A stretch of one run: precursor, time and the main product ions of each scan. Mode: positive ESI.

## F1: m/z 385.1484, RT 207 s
385.149 1.000; 383.164 0.146; 354.916 0.071; 327.028 0.094; 323.183 0.066; 304.968 0.048; 297.154 0.077; 281.174 0.073; 281.119 0.059; 267.078 0.103; 183.103 0.094; 181.081 0.057; 135.102 0.119

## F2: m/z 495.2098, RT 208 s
495.211 1.000; 446.795 0.033; 425.194 0.033; 413.022 0.047; 341.143 0.042; 326.031 0.053; 315.161 0.034; 313.102 0.081; 297.149 0.119; 283.175 0.034; 279.153 0.044; 264.071 0.034; 211.069 0.040; 204.111 0.049; 185.089 0.077; 163.073 0.052; 152.043 0.035; 151.039 0.045; 139.048 0.066; 137.062 0.107; 131.046 0.035; 121.039 0.045

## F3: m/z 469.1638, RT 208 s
469.166 1.000; 467.250 0.081; 466.077 0.157; 452.160 0.093; 451.149 0.100; 445.220 0.112; 411.082 0.104; 351.058 0.110; 345.135 0.129; 317.062 0.104; 308.139 0.095; 293.062 0.260; 291.086 0.114; 287.072 0.146; 283.288 0.085; 217.118 0.125; 180.069 0.083; 179.065 0.542; 173.048 0.106; 158.965 0.089; 157.085 0.237; 151.042 0.102

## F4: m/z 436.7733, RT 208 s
380.207 0.171; 377.099 0.158; 359.158 0.211; 328.206 0.155; 325.179 0.189; 319.017 0.208; 291.072 0.193; 265.164 0.230; 263.103 0.158; 221.133 0.214; 219.126 0.171; 217.090 0.152; 210.120 0.168; 199.114 0.152; 198.975 0.130; 181.063 0.251; 177.115 0.801; 161.121 0.208; 144.084 0.152; 133.086 1.000; 124.080 0.149; 89.061 0.242

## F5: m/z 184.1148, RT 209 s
184.112 1.000; 179.981 0.168; 179.113 0.087; 173.020 0.101; 167.099 0.056; 163.114 0.111; 161.095 0.080; 161.073 0.026; 160.057 0.132; 159.968 0.194; 156.136 0.234; 155.027 0.127; 137.097 0.070; 115.974 0.106; 113.965 0.062; 97.991 0.119

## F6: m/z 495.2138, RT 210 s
495.213 1.000; 473.187 0.013; 459.098 0.011; 453.255 0.014; 451.218 0.013; 295.089 0.014; 207.100 0.012; 191.044 0.017; 179.073 0.034; 171.079 0.014; 165.080 0.022; 164.082 0.029; 163.073 0.067; 153.054 0.014; 151.082 0.012; 151.039 0.011; 139.051 0.169; 138.062 0.013; 137.059 0.172; 131.050 0.015; 107.046 0.015; 95.059 0.028

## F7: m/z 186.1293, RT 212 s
186.132 0.795; 182.126 0.077; 181.123 0.312; 164.113 0.080; 163.945 0.054; 163.115 1.000; 162.999 0.065; 162.018 0.083; 145.104 0.128; 119.972 0.049; 107.056 0.105; 80.048 0.116

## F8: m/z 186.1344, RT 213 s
186.131 1.000; 181.138 0.198; 180.105 0.214; 167.987 0.230; 164.109 0.173; 163.115 0.472; 162.105 0.132; 139.998 0.157; 133.100 0.182; 91.955 0.173; 89.043 0.264

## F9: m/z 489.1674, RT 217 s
489.162 1.000; 471.278 0.102; 450.082 0.230; 438.066 0.163; 429.171 0.119; 427.137 0.134; 405.235 0.116; 405.191 0.116; 397.140 0.105; 378.110 0.140; 361.111 0.366; 333.187 0.125; 329.152 0.134; 313.085 0.119; 301.874 0.102; 294.173 0.081; 277.148 0.110; 275.066 0.157; 273.065 0.570; 251.078 0.643; 250.937 0.154; 239.064 0.212

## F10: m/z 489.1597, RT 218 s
489.162 1.000; 487.229 0.073; 482.986 0.104; 453.040 0.115; 415.274 0.106; 409.050 0.123; 362.113 0.077; 361.115 0.203; 345.147 0.079; 333.050 0.096; 313.083 0.109; 303.081 0.219; 299.078 0.096; 292.034 0.117; 251.091 0.155; 243.065 0.136; 231.061 0.109; 197.088 0.096; 193.032 0.121; 124.088 0.100; 109.098 0.125; 101.058 0.111

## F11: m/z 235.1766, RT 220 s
219.136 0.059; 181.000 0.050; 137.074 0.117; 86.096 1.000

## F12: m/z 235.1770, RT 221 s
235.181 1.000; 196.099 0.006; 175.916 0.015; 86.096 0.125

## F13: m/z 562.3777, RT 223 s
562.376 1.000; 546.341 0.084; 545.351 0.199; 521.329 0.071; 481.159 0.071; 478.927 0.067; 430.239 0.110; 398.241 0.099; 362.946 0.080; 345.120 0.100; 295.042 0.115; 294.146 0.093; 239.139 0.102; 222.079 0.069; 182.097 0.091; 178.115 0.065; 177.112 0.257; 176.977 0.082; 175.130 0.095; 175.096 0.149; 133.087 0.282; 131.106 0.112

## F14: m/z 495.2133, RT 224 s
495.217 1.000; 493.284 0.050; 493.067 0.023; 492.174 0.019; 478.210 0.148; 477.203 0.193; 463.246 0.075; 415.241 0.038; 338.094 0.046; 327.186 0.035; 295.087 0.053; 241.956 0.044; 236.949 0.065; 217.111 0.032; 183.101 0.040; 171.113 0.043; 163.081 0.055; 160.990 0.049; 137.058 0.189; 133.090 0.068; 122.040 0.080; 121.041 0.262

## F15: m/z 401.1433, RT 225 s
401.142 0.710; 364.215 0.010; 360.126 0.036; 359.132 0.062; 355.101 0.022; 341.127 0.042; 341.059 0.013; 319.196 0.017; 315.126 0.050; 314.689 0.013; 314.130 0.179; 313.127 1.000; 302.082 0.011; 295.075 0.031; 293.087 0.018; 285.088 0.014; 279.046 0.018; 267.078 0.041; 265.160 0.013; 179.028 0.025; 157.090 0.034; 115.071 0.014

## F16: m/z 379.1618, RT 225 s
350.174 0.062; 331.230 0.046; 307.106 0.055; 292.146 0.119; 291.143 0.693; 279.136 0.064; 246.112 0.074; 245.102 0.305; 232.086 0.082; 229.071 0.101; 201.076 0.327; 161.130 0.066; 158.054 0.084; 157.050 1.000; 155.034 0.064; 136.108 0.049; 135.103 0.413; 129.020 0.119; 118.092 0.056; 117.091 0.965; 115.040 0.115; 114.023 0.046

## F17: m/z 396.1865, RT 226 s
379.158 0.068; 362.144 0.032; 361.151 0.065; 337.151 0.050; 333.122 0.033; 301.122 0.034; 293.149 0.029; 292.145 0.117; 291.144 1.000; 245.105 0.092; 245.063 0.038; 229.073 0.029; 185.044 0.028; 183.028 0.027; 167.034 0.023; 158.051 0.047; 157.051 0.266; 136.106 0.047; 135.101 0.302; 133.054 0.022; 118.096 0.036; 117.091 0.654

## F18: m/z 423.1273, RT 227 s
423.129 0.417; 419.101 0.123; 363.147 0.132; 336.153 0.114; 336.110 0.123; 313.126 1.000; 291.128 0.087; 289.181 0.100; 286.153 0.175; 277.098 0.087; 273.127 0.093; 272.150 0.109; 249.070 0.116; 241.074 0.114; 219.116 0.153; 217.085 0.091; 205.075 0.080; 198.085 0.125; 197.083 0.107; 179.065 0.173; 163.078 0.153; 137.055 0.091

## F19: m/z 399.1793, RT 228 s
399.182 0.773; 397.193 0.072; 383.190 0.090; 383.152 0.075; 369.080 0.118; 359.133 0.193; 341.120 0.927; 339.099 0.084; 330.103 0.086; 324.149 0.068; 314.127 0.096; 313.125 1.000; 297.133 0.126; 294.988 0.103; 292.151 0.129; 235.023 0.093; 218.084 0.092; 170.058 0.072; 157.081 0.087; 135.098 0.191; 119.095 0.086; 118.093 0.076

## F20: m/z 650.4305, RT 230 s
650.428 1.000; 633.404 0.098; 615.038 0.115; 591.363 0.096; 525.308 0.076; 517.089 0.110; 457.175 0.075; 414.279 0.083; 369.128 0.083; 360.870 0.105; 339.142 0.101; 314.096 0.078; 293.004 0.096; 283.173 0.086; 205.053 0.108; 203.133 0.103; 180.078 0.076; 177.112 0.251; 175.128 0.108; 133.087 0.279; 107.068 0.111; 89.058 0.189

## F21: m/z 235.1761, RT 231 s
235.179 1.000; 229.994 0.009; 86.097 0.117

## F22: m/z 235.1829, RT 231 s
235.181 1.000; 217.154 0.015; 189.156 0.013; 177.137 0.015; 99.987 0.016; 86.097 0.219

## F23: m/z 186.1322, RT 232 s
186.132 0.731; 182.129 0.152; 181.952 0.153; 181.126 0.171; 178.013 0.082; 164.113 0.321; 163.116 1.000; 149.103 0.111; 145.103 0.123; 141.128 0.082; 136.954 0.072; 133.094 0.040; 127.158 0.024; 127.111 0.045; 127.092 0.098; 127.069 0.027; 122.074 0.032; 118.937 0.057

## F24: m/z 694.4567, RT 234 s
694.456 1.000; 677.449 0.295; 648.901 0.087; 550.916 0.069; 491.186 0.122; 456.143 0.111; 453.038 0.083; 441.275 0.167; 426.142 0.163; 417.144 0.115; 357.203 0.104; 299.116 0.205; 271.090 0.115; 267.190 0.122; 229.040 0.108; 219.130 0.194; 177.112 0.184; 138.062 0.146; 133.090 0.312; 131.107 0.212; 131.069 0.201; 115.963 0.170

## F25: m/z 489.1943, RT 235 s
489.196 1.000; 402.192 0.111; 402.169 0.078; 401.179 0.925; 355.099 0.091; 349.187 0.083; 321.119 0.073; 316.157 0.063; 304.903 0.077; 277.083 0.050; 267.131 0.075; 267.088 0.089; 243.122 0.091; 241.105 0.056; 239.142 0.056; 191.140 0.063; 189.097 0.073; 177.113 0.164; 167.048 0.056; 147.044 0.073; 133.084 0.185; 89.053 0.074

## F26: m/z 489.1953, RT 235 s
489.194 1.000; 448.185 0.034; 445.196 0.038; 410.222 0.034; 402.184 0.235; 401.180 0.912; 385.249 0.034; 310.180 0.043; 267.086 0.059; 253.082 0.039; 241.105 0.034; 239.151 0.034; 222.145 0.036; 221.146 0.092; 201.089 0.034; 186.053 0.033; 177.119 0.084; 141.090 0.055; 133.086 0.148; 115.077 0.040; 89.062 0.091; 87.047 0.041

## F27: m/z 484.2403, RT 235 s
458.164 0.162; 441.150 0.165; 441.103 0.257; 408.118 0.155; 393.208 0.122; 380.206 0.106; 379.195 0.990; 353.228 0.109; 343.180 0.244; 340.105 0.142; 336.130 0.135; 287.110 0.178; 279.122 0.135; 261.096 0.165; 246.112 0.284; 245.103 1.000; 184.030 0.109; 155.036 0.257; 135.105 0.393; 118.096 0.165; 117.090 0.809; 89.055 0.162

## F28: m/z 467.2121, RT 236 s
445.181 0.083; 433.285 0.074; 432.115 0.084; 379.192 0.158; 365.200 0.099; 335.124 0.060; 334.130 0.068; 333.120 0.152; 319.190 0.083; 312.862 0.069; 296.066 0.060; 263.125 0.083; 249.145 0.075; 246.102 0.207; 245.105 0.733; 183.033 0.062; 181.047 0.065; 165.113 0.059; 155.037 0.068; 118.996 0.102; 118.095 0.128; 117.093 1.000

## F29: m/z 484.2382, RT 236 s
484.232 0.121; 473.107 0.138; 467.224 0.119; 441.287 0.103; 385.262 0.098; 380.206 0.138; 379.197 0.431; 333.112 0.418; 324.150 0.103; 309.192 0.109; 291.116 0.084; 269.134 0.090; 245.103 0.383; 223.049 0.077; 222.998 0.130; 209.081 0.098; 167.072 0.075; 135.093 0.086; 129.053 0.130; 118.098 0.186; 117.091 1.000; 90.061 0.123

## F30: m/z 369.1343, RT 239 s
369.133 1.000; 367.273 0.055; 367.216 0.067; 367.168 0.024; 355.961 0.046; 348.028 0.072; 347.050 0.078; 342.252 0.097; 341.125 0.107; 329.123 0.051; 295.227 0.087; 290.110 0.068; 271.936 0.094; 247.254 0.101; 237.170 0.104; 233.084 0.075; 232.078 0.138; 218.062 0.056; 190.059 0.099; 159.075 0.109; 117.086 0.143

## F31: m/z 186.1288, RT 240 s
186.131 0.609; 181.126 0.243; 180.020 0.027; 177.016 0.033; 164.117 0.068; 163.116 1.000; 162.936 0.022; 151.980 0.024; 145.103 0.144; 142.156 0.032; 142.066 0.032; 129.095 0.042; 127.096 0.032; 99.065 0.043

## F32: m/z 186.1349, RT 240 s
182.120 0.039; 181.125 0.582; 171.107 0.051; 165.122 0.029; 165.077 0.016; 164.115 0.123; 163.115 1.000; 145.102 0.094; 127.098 0.124; 123.085 0.060; 107.054 0.127; 103.056 0.059; 99.067 0.035; 93.037 0.058; 79.022 0.081

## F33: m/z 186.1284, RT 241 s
186.130 1.000; 183.118 0.076; 182.124 0.072; 181.953 0.032; 181.124 0.198; 181.097 0.080; 163.114 0.905; 149.066 0.068; 145.932 0.036; 145.108 0.146; 127.093 0.192; 99.065 0.083

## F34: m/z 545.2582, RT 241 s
545.258 1.000; 542.272 0.044; 528.333 0.046; 521.132 0.052; 509.351 0.046; 474.957 0.033; 467.293 0.038; 439.170 0.069; 403.128 0.040; 347.103 0.033; 323.022 0.036; 315.035 0.041; 280.915 0.043; 273.105 0.043; 235.095 0.052; 182.084 0.038; 179.109 0.048; 177.123 0.040; 174.078 0.045; 141.998 0.050; 119.081 0.032; 103.036 0.041

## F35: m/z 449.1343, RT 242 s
449.131 0.375; 421.137 0.308; 404.128 0.179; 403.125 1.000; 387.168 0.185; 379.128 0.183; 376.130 0.230; 375.139 0.389; 361.124 0.397; 347.098 0.167; 333.080 0.564; 329.098 0.194; 305.090 0.167; 301.067 0.216; 287.031 0.141; 239.152 0.141; 231.020 0.143; 209.069 0.185; 191.060 0.474; 179.068 0.228; 173.051 0.369; 129.023 0.185

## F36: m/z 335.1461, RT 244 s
335.147 1.000; 332.846 0.008; 287.041 0.029; 283.083 0.037; 272.990 0.031; 272.004 0.022; 252.970 0.026; 235.097 0.025; 209.152 0.019; 161.100 0.047

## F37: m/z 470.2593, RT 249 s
470.258 0.079; 454.243 0.118; 453.234 0.484; 379.192 0.119; 363.160 0.077; 345.156 0.049; 320.147 0.070; 319.139 0.789; 301.132 0.153; 292.146 0.139; 291.143 1.000; 245.101 0.154; 211.058 0.039; 202.080 0.037; 183.027 0.157; 177.108 0.052; 158.056 0.058; 157.049 0.444; 136.106 0.033; 135.099 0.100; 117.091 0.558; 113.023 0.035

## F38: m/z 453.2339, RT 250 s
451.270 0.055; 319.142 0.327; 317.135 0.061; 301.125 0.185; 292.147 0.080; 291.145 0.711; 282.108 0.045; 247.100 0.053; 245.101 0.296; 202.083 0.084; 183.064 0.064; 167.035 0.056; 159.055 0.056; 158.050 0.081; 157.050 0.812; 156.034 0.050; 155.033 0.124; 135.103 0.287; 133.049 0.148; 118.101 0.068; 117.091 1.000; 115.040 0.086

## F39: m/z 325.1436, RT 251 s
325.140 0.603; 303.190 0.025; 286.287 0.040; 285.282 0.016; 267.262 0.031; 254.032 0.033; 178.098 0.092; 177.089 0.121; 164.077 0.062; 163.121 0.020; 163.076 0.421; 149.060 0.370; 137.064 0.044; 121.065 0.064; 108.054 0.107; 107.049 1.000

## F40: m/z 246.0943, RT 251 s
209.067 0.340; 202.065 0.320; 192.056 0.211; 191.060 0.820; 177.042 0.397; 176.082 0.356; 173.051 1.000; 165.044 0.325; 155.027 0.258; 154.068 0.412; 117.090 0.325

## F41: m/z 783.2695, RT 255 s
783.267 0.589; 430.125 0.144; 429.124 1.000; 412.114 0.170; 411.111 0.675; 397.099 0.053; 396.084 0.032; 393.100 0.079; 387.120 0.067; 379.089 0.105; 369.108 0.035; 354.208 0.040; 311.085 0.108; 297.050 0.035; 294.078 0.050; 293.071 0.205; 276.062 0.050; 275.059 0.162; 274.045 0.064; 270.079 0.046; 257.051 0.053; 193.014 0.044

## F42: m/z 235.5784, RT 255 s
233.048 0.040; 218.114 0.107; 207.978 0.074; 206.022 0.079; 202.998 0.089; 87.103 0.102; 86.098 1.000; 86.084 0.139

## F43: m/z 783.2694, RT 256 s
783.273 0.556; 447.132 0.041; 431.125 0.053; 430.121 0.232; 429.122 1.000; 413.121 0.053; 412.115 0.080; 411.115 0.632; 397.094 0.070; 396.098 0.066; 395.152 0.126; 393.102 0.088; 379.083 0.058; 361.070 0.097; 311.080 0.104; 294.074 0.051; 293.071 0.119; 275.058 0.302; 257.046 0.205; 233.049 0.051; 177.113 0.043; 160.990 0.045

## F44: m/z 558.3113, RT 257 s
558.315 0.309; 541.288 0.278; 507.295 0.060; 495.230 0.068; 411.104 0.100; 407.191 0.187; 380.212 0.085; 379.199 0.771; 374.052 0.059; 283.189 0.070; 247.117 0.066; 246.107 0.220; 245.104 1.000; 238.068 0.062; 195.132 0.087; 186.117 0.056; 155.037 0.059; 138.064 0.103; 135.100 0.142; 133.093 0.087; 117.093 0.369; 103.075 0.067

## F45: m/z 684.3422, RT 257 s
684.343 1.000; 667.307 0.407; 651.323 0.301; 649.311 0.313; 477.231 0.225; 453.183 0.208; 451.198 0.271; 433.217 0.598; 427.073 0.216; 395.098 0.259; 313.126 0.263; 311.142 0.390; 309.207 0.195; 266.184 0.216; 261.132 0.220; 259.138 0.292; 237.109 0.225; 217.110 0.648; 196.071 0.203; 181.085 0.195; 173.081 0.576; 155.070 0.771

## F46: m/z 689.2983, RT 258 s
689.298 1.000; 686.339 0.025; 673.073 0.019; 607.035 0.022; 601.230 0.021; 539.106 0.021; 460.123 0.031; 425.022 0.032; 401.064 0.021; 394.134 0.028; 361.210 0.021; 352.206 0.018; 332.124 0.036; 327.217 0.030; 319.193 0.046; 317.178 0.030; 294.956 0.024; 277.155 0.045; 261.128 0.029; 257.095 0.025; 234.058 0.033; 209.089 0.037

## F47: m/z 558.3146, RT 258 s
558.311 0.467; 555.314 0.127; 542.298 0.231; 541.296 0.265; 458.775 0.116; 433.218 0.114; 407.193 0.116; 381.217 0.161; 380.197 0.427; 379.195 0.951; 357.153 0.145; 309.189 0.114; 296.966 0.135; 294.075 0.108; 293.099 0.129; 246.099 0.147; 245.102 1.000; 197.039 0.114; 139.070 0.137; 133.089 0.290; 125.029 0.135; 117.092 0.920

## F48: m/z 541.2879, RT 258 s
534.020 0.107; 475.216 0.091; 474.179 0.105; 441.984 0.091; 433.216 0.093; 396.147 0.118; 395.144 0.358; 389.203 0.132; 380.210 0.169; 379.188 0.134; 331.170 0.093; 246.099 0.194; 245.101 1.000; 233.012 0.096; 206.157 0.125; 205.139 0.153; 173.053 0.098; 157.051 0.118; 155.032 0.132; 137.057 0.139; 135.105 0.146; 117.090 0.187

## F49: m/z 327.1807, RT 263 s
325.274 0.224; 291.196 0.170; 287.142 0.112; 287.024 0.146; 285.275 0.149; 257.109 0.136; 238.119 0.125; 237.109 0.342; 231.080 0.120; 219.135 0.110; 194.092 0.196; 194.077 0.224; 193.085 1.000; 179.072 0.102; 173.983 0.136; 156.138 0.094; 106.985 0.144

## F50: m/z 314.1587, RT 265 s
298.127 0.059; 297.138 0.326; 291.104 0.105; 278.959 0.067; 274.032 0.042; 272.992 0.093; 271.095 0.095; 256.125 0.141; 249.052 0.091; 207.066 0.124; 165.056 0.457; 164.156 0.162; 164.048 0.173; 163.038 1.000; 157.853 0.086; 125.038 0.122; 121.027 0.547; 115.074 0.145

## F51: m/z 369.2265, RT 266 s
369.223 1.000; 367.249 0.052; 367.134 0.067; 309.210 0.087; 297.076 0.052; 293.175 0.045; 285.954 0.066; 269.140 0.048; 251.096 0.045; 177.053 0.058; 175.080 0.039; 174.874 0.102; 139.111 0.064; 137.063 0.066; 123.078 0.079

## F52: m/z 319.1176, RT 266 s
319.115 1.000; 302.291 0.042; 281.096 0.092; 277.098 0.082; 275.153 0.066; 241.973 0.092; 241.196 0.049; 185.028 0.089; 170.133 0.027; 97.067 0.118

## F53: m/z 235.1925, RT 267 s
217.090 0.037; 215.979 0.064; 215.016 0.056; 198.867 0.042; 87.099 0.104; 86.099 1.000

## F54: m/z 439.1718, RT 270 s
439.172 1.000; 437.321 0.055; 437.248 0.036; 437.210 0.030; 432.160 0.029; 429.477 0.031; 421.101 0.021; 419.247 0.047; 391.202 0.034; 380.153 0.059; 323.232 0.039; 279.120 0.020; 260.106 0.079; 259.100 0.184; 245.146 0.051; 245.081 0.056; 215.093 0.055; 193.129 0.049; 179.867 0.038; 177.110 0.035; 167.106 0.064; 163.075 0.049

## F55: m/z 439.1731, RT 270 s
439.173 1.000; 367.052 0.070; 351.161 0.031; 351.117 0.032; 337.104 0.045; 328.240 0.020; 259.089 0.103; 246.088 0.049; 245.082 0.114; 241.088 0.028; 220.204 0.021; 159.039 0.064; 134.087 0.011; 117.094 0.048

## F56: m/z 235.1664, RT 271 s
219.967 0.045; 219.051 0.070; 218.045 0.135; 199.067 0.095; 126.027 0.182; 87.097 0.494; 86.096 1.000

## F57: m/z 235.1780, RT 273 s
235.181 1.000; 137.057 0.020; 134.921 0.008; 87.100 0.021; 86.098 0.121

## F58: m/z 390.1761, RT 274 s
388.243 0.068; 374.173 0.029; 373.160 0.032; 364.086 0.042; 356.162 0.332; 355.155 1.000; 355.023 0.023; 293.062 0.021; 270.019 0.055; 257.067 0.046; 228.909 0.029; 179.069 0.478; 178.976 0.067; 178.096 0.069; 177.142 0.021; 177.090 0.583; 171.074 0.032; 164.082 0.068; 164.044 0.045; 163.074 0.109; 138.074 0.080; 137.061 0.279

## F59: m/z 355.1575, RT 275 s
355.154 0.659; 331.294 0.053; 325.816 0.107; 313.180 0.078; 297.196 0.059; 273.965 0.081; 241.145 0.054; 180.080 0.070; 179.069 0.576; 178.093 0.324; 177.093 0.869; 176.976 0.053; 161.062 0.057; 138.065 0.117; 137.061 1.000

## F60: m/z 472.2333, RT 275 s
472.235 1.000; 428.230 0.020; 426.228 0.022; 409.171 0.017; 386.121 0.016; 360.172 0.017; 336.176 0.067; 315.049 0.021; 295.169 0.022; 294.177 0.028; 276.158 0.024; 268.985 0.020; 246.112 0.017; 189.043 0.020; 179.067 0.018; 178.085 0.024; 177.102 0.027; 138.058 0.020; 137.062 0.145; 123.116 0.020; 122.039 0.020; 112.108 0.017

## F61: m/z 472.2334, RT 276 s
472.231 1.000; 437.241 0.045; 427.232 0.051; 426.239 0.093; 419.212 0.034; 336.175 0.107; 321.132 0.034; 294.164 0.095; 290.171 0.052; 284.100 0.036; 250.154 0.044; 247.089 0.036; 234.111 0.036; 233.138 0.040; 231.105 0.066; 221.136 0.038; 188.061 0.034; 138.051 0.042; 137.058 0.306; 133.083 0.084; 101.055 0.045; 89.063 0.049

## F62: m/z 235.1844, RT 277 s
235.181 1.000; 218.172 0.006; 176.082 0.010; 152.940 0.015; 137.061 0.009; 125.029 0.011; 119.050 0.010; 87.102 0.008; 86.098 0.152

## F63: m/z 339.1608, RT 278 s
321.090 0.046; 293.180 0.040; 290.215 0.041; 233.015 0.069; 202.113 0.034; 195.858 0.025; 189.109 0.069; 167.030 0.019; 164.077 0.150; 163.073 1.000; 131.046 0.130

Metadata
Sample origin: Homo sapiens
Acquired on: maXis
Preparation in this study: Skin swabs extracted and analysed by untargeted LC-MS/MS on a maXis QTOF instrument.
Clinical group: psoriasis
Material: skin swab
Study: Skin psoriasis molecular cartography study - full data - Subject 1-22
